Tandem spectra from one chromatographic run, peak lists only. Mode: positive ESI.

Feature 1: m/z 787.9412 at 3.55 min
m/z int
133.089 236
155.066 110
214.120 115
305.152 137
328.133 121
337.112 198
372.182 126
375.199 121
414.180 126
419.216 137
481.267 170
613.337 214
614.337 126
657.871 126
666.804 154
697.407 121
707.794 148
715.431 115
721.159 115
729.168 121
730.919 154
776.972 121
780.006 121
784.425 198
784.943 999
785.460 796
785.947 713
787.938 911

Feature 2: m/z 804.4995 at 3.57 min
m/z int
114.059 519
131.076 576
133.086 999
144.080 442
155.068 403
177.110 691
179.123 384
187.094 422
211.151 480
245.136 403
251.127 403
283.176 922
349.183 384
437.235 403
438.225 384
464.259 403
481.262 826
482.257 480
493.263 384
562.563 422
568.303 384
576.637 480
589.700 557
657.360 384
719.404 403
721.111 384
727.350 403
802.336 595

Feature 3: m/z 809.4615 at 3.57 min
m/z int
133.086 299
134.084 86
157.088 86
233.083 86
261.124 91
266.176 86
305.148 86
393.211 147
409.178 95
438.217 91
481.262 164
525.278 156
526.288 169
562.578 95
609.239 86
747.404 99
761.264 86
763.674 91
774.088 95
775.720 86
798.951 104
805.478 125
806.004 160
806.425 216
806.461 173
806.870 112
806.959 999
807.465 882

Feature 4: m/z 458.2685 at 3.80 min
m/z int
98.037 61
134.022 72
137.023 66
145.050 228
152.022 75
158.998 110
162.027 81
163.060 118
170.032 69
170.998 110
177.011 78
185.011 113
191.036 64
193.094 75
217.083 66
219.014 107
226.100 78
237.010 72
243.015 64
261.037 72
293.194 95
312.169 701
312.676 358
313.171 104
325.114 107
329.258 69
349.151 176
458.263 999

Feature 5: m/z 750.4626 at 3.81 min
m/z int
171.037 54
182.031 65
191.041 44
192.040 44
200.040 48
211.089 44
226.092 90
247.101 661
247.192 48
248.105 48
248.143 46
256.105 150
265.114 54
311.829 46
312.170 934
312.671 466
313.166 63
316.194 44
321.173 100
410.071 54
455.260 48
458.265 999
458.765 385
459.265 107
604.357 523
604.861 278
605.364 322
605.859 84

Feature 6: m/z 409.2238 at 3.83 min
m/z int
145.029 34
161.029 39
216.919 38
217.083 999
218.087 253
219.085 34
235.095 33
277.130 36
311.124 41
312.169 67
312.674 72
313.171 34
313.207 34
345.145 34
371.228 34
390.109 36

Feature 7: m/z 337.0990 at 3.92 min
m/z int
97.028 103
126.052 335
177.109 103
212.203 367
213.205 124
214.195 113
234.184 691
235.184 259
279.240 999
280.245 103
281.258 113
293.259 151
294.259 113
321.248 119
331.209 103
334.230 146

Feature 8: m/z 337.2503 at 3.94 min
m/z int
108.044 19
122.057 19
126.054 17
142.011 19
144.042 17
145.026 18
155.150 19
195.119 20
212.200 144
213.205 42
215.017 19
220.161 20
234.183 44
235.185 29
268.148 17
275.748 19
279.239 75
280.244 35
290.361 19
297.313 21
305.980 24
315.321 19
327.234 18
334.235 19
334.736 21
335.236 31
335.271 20
337.248 999

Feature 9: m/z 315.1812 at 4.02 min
m/z int
149.065 146
212.200 598
213.201 69
247.092 42
247.871 40
248.005 40
258.247 48
298.191 48
312.686 48
315.178 999

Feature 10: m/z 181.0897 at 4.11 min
m/z int
93.034 75
95.049 124
121.028 215
122.030 49
139.039 999
140.044 114
161.050 85

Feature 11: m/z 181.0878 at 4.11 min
m/z int
95.048 129
97.967 33
121.028 116
125.960 41
139.039 999
140.041 72
141.961 59

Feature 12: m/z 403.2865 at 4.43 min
m/z int
132.063 31
144.061 34
226.219 76
240.237 64
241.112 35
270.243 999
271.201 31
271.245 205
283.989 37
284.222 505
285.226 155

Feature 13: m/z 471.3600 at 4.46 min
m/z int
98.060 441
98.082 581
103.052 488
118.085 511
125.071 465
146.077 813
147.085 511
152.121 604
153.100 790
170.125 627
207.034 488
226.174 488
226.210 604
227.225 418
271.171 441
271.210 581
352.297 999
353.294 558
383.229 650
407.241 441
429.009 558
443.857 627
453.340 837
469.297 837

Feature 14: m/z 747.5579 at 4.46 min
m/z int
226.216 999
227.220 186
270.244 76
284.221 50
345.275 102
346.277 43
403.278 351
404.283 71

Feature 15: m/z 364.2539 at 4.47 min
m/z int
109.001 60
112.006 50
114.023 146
142.046 50
150.046 50
157.065 63
185.089 52
226.216 999
227.219 180
238.151 52
241.146 57
256.150 102
274.171 143
282.174 78
291.248 50
300.195 60
302.206 55
305.718 50
309.247 297
323.262 73
327.235 50
344.879 60
345.275 342
346.275 156
347.277 57
355.238 55
357.245 73
364.249 785

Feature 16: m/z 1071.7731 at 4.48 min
m/z int
226.216 79
227.216 64
271.240 39
282.171 54
283.178 43
300.184 60
301.191 52
339.232 361
340.231 103
343.182 58
345.265 41
357.241 655
358.245 142
361.206 65
365.210 88
375.251 110
383.221 288
384.226 101
389.236 116
401.236 127
402.253 43
403.284 65
419.234 60
727.489 999
728.486 270
729.494 110
730.494 45
731.475 49

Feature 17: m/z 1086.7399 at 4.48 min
m/z int
186.053 75
203.037 83
226.216 999
227.221 139
240.230 79
257.083 83
260.106 75
301.284 248
302.285 139
308.164 75
345.277 150
354.207 158
355.205 248
357.207 120
371.216 128
373.215 184
374.215 131
399.192 278
403.286 131
429.219 90
574.322 90
698.460 120
699.492 105
742.456 323
743.456 364
744.463 192
745.457 131
746.469 83

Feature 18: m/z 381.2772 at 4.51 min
m/z int
138.051 60
149.028 54
156.065 329
161.112 57
173.000 52
197.062 67
207.027 60
225.034 65
226.216 233
227.218 122
241.050 57
248.196 88
249.212 54
261.113 104
270.119 166
273.277 60
276.164 62
293.257 78
299.272 135
323.266 287
340.202 155
340.702 83
343.208 870
343.404 57
353.233 67
356.731 70
367.083 60
381.273 999

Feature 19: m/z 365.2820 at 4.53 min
m/z int
98.985 21
109.096 26
118.923 34
126.053 64
129.010 27
135.008 25
174.970 29
187.016 27
206.065 25
240.230 76
257.984 25
262.212 197
263.214 80
307.273 133
323.987 27
339.198 25
363.257 25
365.277 999

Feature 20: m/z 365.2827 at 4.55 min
m/z int
123.120 14
126.051 19
127.058 19
139.058 12
183.160 13
206.080 12
240.232 148
241.234 52
242.233 9
262.214 31
264.160 13
271.184 13
291.768 14
294.177 15
307.273 75
308.170 12
308.286 8
337.249 12
338.195 12
339.227 14
347.398 17
356.276 9
362.263 24
362.773 82
363.271 45
363.773 13
365.278 999

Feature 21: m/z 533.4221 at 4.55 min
m/z int
119.094 56
239.245 59
240.232 999
241.236 106
252.954 56
285.285 56
337.249 71
338.208 85
343.281 56
353.238 44
362.270 189
362.773 68
365.274 165
373.272 56
381.239 436
382.240 177
383.232 103
396.460 62
399.249 345
400.253 80
403.251 47
484.305 85
487.288 71
502.321 65
526.402 71
526.916 59
530.862 56

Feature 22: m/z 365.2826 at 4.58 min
m/z int
126.052 33
139.004 10
184.176 11
209.131 12
225.040 10
233.174 12
240.232 132
241.235 26
242.245 14
260.931 12
262.213 21
263.214 8
271.050 10
284.164 10
284.898 10
307.048 10
307.270 87
307.330 11
308.269 10
309.271 13
321.148 11
322.300 11
362.269 41
362.770 82
363.276 23
363.709 11
363.779 9
365.278 999

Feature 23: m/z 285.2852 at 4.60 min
m/z int
183.172 91
240.232 999
241.235 132
245.076 76

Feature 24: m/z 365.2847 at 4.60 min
m/z int
126.051 666
232.164 696
243.089 635
262.217 999
263.217 393
269.036 514
270.239 605
272.063 575
307.272 726
308.269 605
322.286 757
325.058 605
336.903 787
342.052 424
343.069 696
356.157 787
357.074 575

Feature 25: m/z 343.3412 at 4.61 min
m/z int
226.217 143
240.233 999
241.236 131

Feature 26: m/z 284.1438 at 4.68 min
m/z int
175.072 71
177.159 75
179.925 86
205.906 75
224.125 83
226.070 86
226.221 83
240.162 71
240.233 999
241.234 225
245.078 109
246.089 75
247.232 49
254.249 116
260.055 75
261.892 83
266.257 101

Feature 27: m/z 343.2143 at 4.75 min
m/z int
105.032 39
163.075 80
226.217 551
227.220 180
235.111 41
240.232 999
241.237 297
242.236 45
250.097 41
254.244 134
255.250 70
298.967 39
303.906 37
341.134 39
341.265 35
343.209 431

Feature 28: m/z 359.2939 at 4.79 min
m/z int
105.032 61
218.136 93
240.233 999
241.235 277
254.249 55
275.128 61
283.173 61
287.090 61
313.284 68
322.804 74
337.151 68
359.293 261

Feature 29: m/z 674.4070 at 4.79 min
m/z int
95.050 141
133.086 154
134.088 141
145.049 295
163.058 134
171.137 798
199.094 147
209.111 174
233.068 134
239.119 141
261.120 147
283.179 188
289.085 141
325.114 268
393.198 161
404.222 161
481.260 282
483.251 141
586.157 168
596.323 168
663.384 376
663.892 335
665.373 168
670.434 147
670.925 195
671.378 282
671.896 999
672.398 798

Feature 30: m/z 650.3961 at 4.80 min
m/z int
111.041 180
133.082 173
134.086 146
171.138 999
177.112 333
200.102 160
265.161 153
337.109 381
387.941 146
437.242 153
489.240 173
572.153 146
586.860 153
606.846 153
607.356 215
608.836 160
614.861 187
628.542 153
638.903 180
639.400 305
641.386 166
641.870 284
642.377 215
647.372 278
647.397 298
647.915 534
648.402 284
650.387 784

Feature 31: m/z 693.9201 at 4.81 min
m/z int
111.045 105
133.086 115
156.003 105
171.139 748
172.140 235
217.103 110
285.163 120
305.156 110
315.053 110
344.101 105
350.246 115
388.885 105
435.794 115
463.360 105
529.302 110
560.791 136
562.860 178
644.371 110
652.353 120
660.500 131
682.910 167
683.433 115
683.930 188
685.401 183
690.295 115
691.441 565
691.932 471
693.915 999

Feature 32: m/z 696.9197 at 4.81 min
m/z int
133.086 186
171.138 263
177.125 115
243.138 134
296.162 148
305.156 115
338.189 134
367.251 120
445.719 115
527.318 115
531.903 124
555.306 134
588.547 120
613.372 115
668.859 129
671.871 124
684.733 124
685.391 134
686.409 115
692.826 134
692.951 139
693.394 143
693.912 837
694.414 999
694.745 120
694.924 478
695.350 182
695.415 110

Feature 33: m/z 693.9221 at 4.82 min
m/z int
113.061 148
133.084 227
171.138 999
172.139 193
177.110 125
186.059 142
277.199 131
309.162 125
351.181 216
352.249 148
366.204 131
457.196 125
585.993 119
610.864 136
628.746 125
642.606 125
648.336 131
653.350 153
670.645 131
674.930 125
682.908 227
683.912 221
685.404 148
685.901 227
690.848 119
691.430 590
691.938 818

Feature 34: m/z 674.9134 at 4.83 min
m/z int
99.041 116
124.075 141
171.140 821
173.142 116
231.129 141
244.124 116
275.144 129
287.154 123
325.117 159
393.813 135
395.219 116
437.231 123
464.289 129
517.100 123
577.854 123
608.130 123
642.722 141
650.888 129
663.386 405
663.778 129
663.881 215
666.896 239
671.367 282
671.894 417
672.398 999
672.848 221
672.903 282
673.364 245

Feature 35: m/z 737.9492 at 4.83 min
m/z int
89.058 200
99.041 169
111.047 184
119.053 315
122.067 161
155.068 192
157.085 161
171.137 646
172.143 169
310.125 169
350.183 284
498.722 161
528.922 177
613.810 161
617.327 161
619.300 169
693.034 169
693.317 184
705.024 169
714.224 208
725.784 161
727.455 254
728.438 161
729.411 392
735.413 538
735.461 999
735.970 830
736.443 254

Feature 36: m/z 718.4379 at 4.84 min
m/z int
103.075 91
128.115 77
133.090 246
137.056 81
171.138 373
172.141 81
173.079 84
217.109 88
240.116 77
243.128 81
283.259 77
387.244 95
437.231 81
481.263 88
521.277 95
563.322 81
588.358 81
597.790 81
610.367 88
636.818 88
703.378 88
707.412 303
707.918 260
715.390 239
715.925 999
716.428 967
716.864 120
716.933 419

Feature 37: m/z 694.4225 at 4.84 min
m/z int
113.061 163
133.086 163
171.138 925
172.139 570
219.122 155
257.082 155
332.179 178
349.177 163
393.214 163
475.288 163
481.264 185
520.306 274
521.250 155
562.954 222
599.434 155
640.184 163
649.828 178
652.357 259
652.408 163
682.954 192
684.441 178
685.371 178
685.406 215
685.882 289
691.434 474
691.937 621
692.445 584
694.420 999

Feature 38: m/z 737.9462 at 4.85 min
m/z int
133.086 523
171.138 999
172.140 143
230.108 149
243.033 149
261.134 170
271.188 197
328.180 177
332.179 143
365.246 143
436.932 170
437.227 149
454.942 163
492.780 143
525.292 217
540.678 143
589.328 149
621.330 149
672.891 183
696.373 197
696.411 170
722.868 183
727.459 258
729.433 258
735.402 544
735.464 876
735.856 149
735.966 618

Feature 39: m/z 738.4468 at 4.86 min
m/z int
109.103 106
111.046 136
127.111 116
133.085 106
134.088 141
137.056 166
144.077 136
171.138 520
172.138 257
210.118 111
243.124 141
261.130 111
288.159 121
305.155 111
361.138 131
379.296 111
463.242 106
476.296 106
545.325 106
632.216 131
636.166 136
687.034 111
702.825 131
708.846 116
735.461 999
735.962 732
736.423 131
736.464 328

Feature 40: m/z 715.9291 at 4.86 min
m/z int
134.088 107
171.139 945
172.141 317
213.102 118
243.112 118
244.134 124
303.134 107
376.216 113
393.207 107
503.310 107
519.313 166
540.512 107
543.692 129
643.871 113
651.293 107
654.295 124
656.734 118
674.894 129
692.652 107
696.913 124
704.935 156
706.435 113
707.404 172
707.454 156
709.413 242
713.443 564
713.948 585
715.923 999

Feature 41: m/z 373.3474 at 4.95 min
m/z int
100.990 30
118.083 25
145.057 26
149.057 25
171.140 49
178.113 25
254.242 30
267.797 32
268.262 180
269.268 34
287.259 25
298.277 45
317.921 32
330.282 32
334.721 25
371.239 28
373.343 999

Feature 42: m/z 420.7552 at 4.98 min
m/z int
100.049 43
109.102 51
127.109 45
171.137 999
172.140 136
178.112 47
207.048 43
208.091 57
274.139 45
293.836 45
296.161 45
315.176 61
337.191 49
337.277 136
337.691 55
347.124 47
376.995 43
396.975 53
397.201 43
401.739 49
409.758 53
410.106 45
412.235 364
412.741 149
413.241 83
418.277 51
418.890 55
420.753 81

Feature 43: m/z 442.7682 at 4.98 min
m/z int
171.137 999
172.143 154
174.084 99
177.113 99
209.102 118
254.246 99
287.167 113
293.172 104
296.154 113
304.128 104
318.162 104
326.148 95
338.711 136
378.738 99
386.231 118
387.240 104
392.198 104
431.775 380
432.267 113
432.769 312
432.855 113
434.250 601
434.404 104
434.753 692
435.246 145
435.760 122
440.291 185
442.762 899

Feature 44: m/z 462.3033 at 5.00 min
m/z int
100.055 89
171.138 999
174.069 89
177.117 81
210.118 110
221.144 89
265.171 106
277.100 130
296.141 85
328.254 150
337.702 85
368.904 114
374.825 97
379.145 93
390.732 110
391.248 85
407.807 89
431.756 106
443.149 102
447.176 85
453.784 662
454.287 439
454.798 191
455.285 97
456.261 670
456.766 138
457.270 142
462.297 743

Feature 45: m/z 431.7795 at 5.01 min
m/z int
102.050 36
146.086 34
171.134 62
172.140 52
181.054 36
255.233 60
266.159 34
268.264 280
296.261 36
312.253 999
312.376 40
313.257 222
314.250 31
371.151 45
400.178 34

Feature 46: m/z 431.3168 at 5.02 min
m/z int
102.052 33
268.261 116
272.929 32
312.253 999
313.257 357
314.261 48
320.824 32
431.311 416

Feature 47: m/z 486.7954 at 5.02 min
m/z int
99.044 108
100.050 104
133.086 95
143.117 99
171.138 999
172.141 113
225.117 95
243.131 113
261.130 108
265.163 108
329.175 104
339.048 108
375.835 104
379.238 99
401.337 140
423.890 99
475.798 515
476.303 127
476.722 118
478.273 362
478.703 99
478.777 461
479.288 271
479.774 185
481.264 104
484.312 556
484.694 104
484.813 163

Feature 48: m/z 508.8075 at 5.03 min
m/z int
133.090 143
163.059 84
171.139 760
172.140 155
195.124 92
239.143 88
242.968 84
274.142 84
287.151 92
333.816 92
334.710 155
347.164 84
356.720 109
359.090 84
372.812 97
387.667 84
395.211 88
395.737 101
449.779 126
497.807 483
498.312 235
500.284 222
500.793 201
501.354 105
506.325 558
506.737 118
506.833 344
508.803 999

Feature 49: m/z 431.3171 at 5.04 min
m/z int
133.084 34
156.072 42
157.070 42
160.926 42
171.136 69
177.109 42
179.999 45
187.930 43
212.126 36
254.248 552
255.251 94
256.263 38
261.111 36
266.250 42
269.265 36
298.272 130
312.254 999
313.258 188
314.249 49
350.302 34
400.718 94
431.312 259

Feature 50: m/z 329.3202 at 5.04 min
m/z int
97.992 77
149.063 52
162.007 55
226.215 93
253.253 49
254.249 999
255.248 156
286.181 55
312.714 71

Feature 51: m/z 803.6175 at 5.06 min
m/z int
105.032 39
171.139 90
203.029 31
254.249 999
255.250 268
256.255 58
298.751 31
313.252 33
330.334 46
351.210 34
367.171 36
373.303 81
401.239 36
427.247 52
429.220 42
431.312 261
431.368 40
432.319 211
439.224 39
451.249 40
597.391 33
620.865 40
764.723 34
789.535 37
800.371 33
800.520 67
800.984 36
801.511 33

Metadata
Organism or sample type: Homo sapiens
MS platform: maXis
Material: skin swab
Dataset: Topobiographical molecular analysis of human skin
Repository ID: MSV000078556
